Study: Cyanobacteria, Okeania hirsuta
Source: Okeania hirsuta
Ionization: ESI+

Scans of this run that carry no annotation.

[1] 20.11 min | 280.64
peaks <- data.frame(mz = c(156.102, 164.998, 245.149, 263.150),
  intensity = c(4, 4, 53, 100))

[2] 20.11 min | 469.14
peaks <- data.frame(mz = c(215.219, 327.057, 332.923, 341.789, 343.308, 384.182, 399.086, 425.182, 430.857, 441.304, 442.231, 450.823, 454.424, 455.318),
  intensity = c(29, 22, 15, 18, 11, 39, 16, 17, 14, 36, 20, 17, 100, 47))

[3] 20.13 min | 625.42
peaks <- data.frame(mz = c(340.351, 521.271, 522.232, 537.473, 538.376, 539.329, 551.369, 552.356, 565.308, 566.265, 581.304, 582.484, 607.288, 608.258),
  intensity = c(7, 27, 9, 17, 96, 30, 11, 15, 83, 40, 58, 12, 100, 30))

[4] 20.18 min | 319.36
peaks <- data.frame(mz = c(133.029, 150.949, 256.895),
  intensity = c(26, 100, 11))

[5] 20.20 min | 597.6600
peaks <- data.frame(mz = c(283.333, 311.137, 313.374, 340.184, 368.456, 443.059, 445.533, 535.446, 539.138, 553.359, 561.347, 571.756, 579.316, 580.406),
  intensity = c(32, 38, 39, 56, 40, 33, 41, 32, 37, 46, 48, 45, 100, 72))

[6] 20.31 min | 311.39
peaks <- data.frame(mz = c(134.977, 161.061, 162.072, 177.005, 203.032, 237.019, 255.051),
  intensity = c(45, 100, 7, 23, 8, 5, 17))

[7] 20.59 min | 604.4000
peaks <- data.frame(mz = c(332.717, 375.292, 466.907, 501.301, 527.284, 528.435, 529.371, 537.457, 546.147, 571.358, 586.244, 587.253),
  intensity = c(6, 5, 4, 10, 8, 10, 35, 5, 9, 5, 100, 9))

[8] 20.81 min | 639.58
peaks <- data.frame(mz = c(551.510, 552.325, 553.408, 579.252, 580.299, 607.205, 608.212, 621.299),
  intensity = c(25, 100, 34, 28, 12, 26, 9, 7))
